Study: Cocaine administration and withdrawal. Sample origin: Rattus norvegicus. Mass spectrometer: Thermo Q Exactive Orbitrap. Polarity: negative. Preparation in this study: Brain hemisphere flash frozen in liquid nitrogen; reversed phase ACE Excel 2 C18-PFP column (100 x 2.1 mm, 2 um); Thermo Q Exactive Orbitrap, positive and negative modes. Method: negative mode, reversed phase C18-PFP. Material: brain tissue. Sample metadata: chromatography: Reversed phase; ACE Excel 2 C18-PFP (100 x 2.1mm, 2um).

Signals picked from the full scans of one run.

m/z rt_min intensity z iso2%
371.0 6.02 1.5e4 - -
687.9 6.02 1.4e4 - -
795.2 6.02 1.3e4 - -
229.0 6.02 1.2e4 - -
657.4 6.02 9.4e3 - -
400.1 6.02 6.8e3 - -
545.5 6.02 6.8e3 - -
509.3 6.02 6.2e3 - -
748.7 6.02 5.8e3 - -
682.0 6.02 5.7e3 - -
363.4 6.02 5.4e3 - -
847.5 6.03 2.1e4 - -
990.7 6.03 2.1e4 - -
845.6 6.03 1.9e4 - -
879.3 6.03 1.7e4 - -
797.8 6.03 1.4e4 - -
852.6 6.03 1.2e4 - -
676.7 6.03 1.0e4 - -
974.1 6.03 9.4e3 - -
327.2 6.03 8.4e3 - -
804.2 6.03 7.9e3 - -
998.7 6.03 6.8e3 - -
684.6 6.03 6.1e3 - -
695.5 6.03 5.5e3 - -
849.5 6.03 2.9e4 - -
985.9 6.03 1.8e4 - -
993.2 6.03 1.2e4 - -
934.0 6.03 1.1e4 1 -
961.1 6.03 1.1e4 - -
693.6 6.03 9.2e3 - -
989.4 6.03 9.1e3 - -
907.2 6.03 9.1e3 - -
605.7 6.03 7.7e3 - -
638.8 6.03 7.7e3 - -
750.5 6.03 6.9e3 - -
996.7 6.03 6.3e3 - -
819.5 6.03 6.1e3 - -
451.8 6.03 5.7e3 - -
553.3 6.03 5.4e3 - -
657.8 6.04 1.0e4 - -
667.9 6.04 9.1e3 - -
930.8 6.04 8.3e3 - -
909.8 6.04 8.1e3 - -
507.5 6.04 7.9e3 - -
839.5 6.04 7.5e3 - -
741.7 6.04 7.2e3 - -
250.3 6.04 7.0e3 - -
799.1 6.04 6.9e3 - -
534.6 6.04 5.5e3 - -
325.3 6.05 3.5e4 1 20
871.3 6.05 1.5e4 - -
796.5 6.05 1.0e4 - -
706.6 6.05 8.9e3 - -
626.3 6.05 6.5e3 - -
638.0 6.05 6.0e3 - -
967.8 6.06 1.8e4 1 -
945.4 6.06 1.7e4 - -
434.7 6.06 1.2e4 - -
829.3 6.06 1.1e4 - -
868.5 6.06 8.1e3 - -
947.2 6.06 8.1e3 1 -
886.4 6.06 3.8e4 - -
898.7 6.06 3.7e4 - -
329.3 6.06 2.5e4 - -
343.3 6.06 1.8e4 - -
918.3 6.06 1.8e4 - -
298.4 6.06 9.0e3 - -
682.8 6.06 8.7e3 - -
448.5 6.06 8.5e3 - -
908.6 6.06 7.7e3 - -
406.5 6.06 7.6e3 - -
299.3 6.06 7.0e3 - -
711.6 6.06 5.7e3 - -
165.1 6.06 5.5e3 - -
994.6 6.07 1.2e4 1 -
625.2 6.07 1.1e4 - -
984.9 6.07 1.1e4 - -
830.0 6.07 9.3e3 - -
745.3 6.07 6.3e3 - -
231.1 6.07 5.5e3 - -
267.3 6.08 1.9e4 - -
173.0 6.08 1.8e4 - -
761.6 6.08 1.7e4 - -
824.1 6.08 1.6e4 - -
341.1 6.08 1.1e4 - -
159.0 6.08 1.0e4 - -
804.2 6.08 8.9e3 - -
705.7 6.08 6.9e3 - -
772.3 6.08 6.7e3 - -
657.0 6.08 6.6e3 - -
686.2 6.08 6.5e3 - -
704.6 6.08 6.3e3 - -
957.0 6.09 2.2e4 - -
537.6 6.09 2.0e4 1 -
856.8 6.09 1.6e4 - -
987.2 6.09 1.5e4 - -
923.1 6.09 1.3e4 - -
951.5 6.09 1.1e4 - -
727.7 6.09 9.7e3 - -
714.6 6.09 9.6e3 - -
975.3 6.09 8.5e3 - -
527.5 6.09 7.5e3 - -
702.8 6.09 7.4e3 - -
786.6 6.09 7.3e3 - -
389.4 6.09 6.6e3 - -
974.1 6.09 6.3e3 - -
700.7 6.09 6.2e3 - -
127.1 6.09 5.8e3 - -
914.4 6.09 2.0e4 - -
633.7 6.09 1.6e4 - -
351.3 6.09 1.2e4 - -
922.4 6.09 1.0e4 - -
693.4 6.09 9.7e3 - -
784.8 6.09 8.8e3 - -
794.7 6.09 7.1e3 - -
452.6 6.09 6.8e3 - -
776.8 6.09 6.6e3 - -
993.8 6.09 6.4e3 - -
668.6 6.09 6.2e3 - -
815.3 6.09 5.7e3 - -
637.5 6.09 5.4e3 - -
789.6 6.10 2.0e4 - -
930.2 6.10 1.1e4 - -
929.4 6.10 1.1e4 1 -
963.6 6.10 1.1e4 - -
881.3 6.10 9.7e3 - -
692.8 6.10 9.6e3 - -
250.6 6.10 8.9e3 - -
855.9 6.10 8.5e3 - -
362.4 6.10 8.4e3 - -
970.1 6.10 7.1e3 - -
677.7 6.10 7.1e3 - -
645.6 6.11 3.5e4 - -
564.7 6.11 2.5e4 - -
895.4 6.11 2.2e4 - -
894.6 6.11 1.6e4 - -
931.6 6.11 1.6e4 - -
834.7 6.11 1.4e4 - -
871.8 6.11 1.2e4 - -
909.0 6.11 1.2e4 - -
801.8 6.11 7.6e3 - -
775.5 6.11 7.3e3 - -
372.6 6.11 6.7e3 - -
798.6 6.11 6.6e3 - -
958.6 6.12 3.8e4 - -
978.7 6.12 3.6e4 - -
937.2 6.12 1.8e4 - -
972.5 6.12 1.6e4 - -
927.0 6.12 1.3e4 - -
692.3 6.12 1.1e4 - -
950.3 6.12 1.1e4 - -
762.7 6.12 1.0e4 - -
638.5 6.12 8.7e3 - -
595.4 6.12 7.4e3 - -
682.1 6.12 5.8e3 - -
973.7 6.12 1.5e4 - -
799.8 6.12 1.3e4 - -
715.7 6.12 1.3e4 - -
882.3 6.12 1.1e4 - -
801.2 6.12 9.8e3 - -
963.0 6.12 9.4e3 - -
952.5 6.12 9.4e3 - -
913.3 6.13 2.5e4 - -
392.6 6.13 2.0e4 - -
691.0 6.13 1.8e4 - -
846.5 6.13 1.3e4 - -
934.3 6.13 1.2e4 1 -
622.8 6.13 9.3e3 - -
870.8 6.13 8.7e3 - -
771.7 6.13 7.4e3 1 -
529.8 6.13 6.0e3 - -
672.7 6.14 3.1e4 - -
966.1 6.14 1.4e4 - -
987.9 6.14 1.4e4 - -
847.9 6.14 1.3e4 - -
997.1 6.14 1.2e4 - -
797.8 6.14 9.9e3 - -
881.6 6.14 8.5e3 - -
651.6 6.14 7.5e3 - -
976.5 6.15 2.4e4 - -
926.5 6.15 2.4e4 - -
981.8 6.15 2.4e4 - -
928.1 6.15 2.0e4 - -
731.3 6.15 1.5e4 - -
977.8 6.15 1.4e4 - -
971.0 6.15 1.1e4 - -
378.5 6.15 9.8e3 - -
818.5 6.15 8.4e3 - -
940.8 6.15 8.3e3 - -
839.9 6.15 7.8e3 - -
709.3 6.15 7.6e3 - -
740.6 6.15 7.4e3 - -
418.6 6.15 6.7e3 - -
264.3 6.15 6.3e3 - -
421.7 6.15 6.2e3 - -
817.1 6.15 5.5e3 - -
616.6 6.15 5.4e3 - -
717.6 6.15 3.3e4 - -
936.2 6.15 2.9e4 - -
957.8 6.15 2.9e4 - -
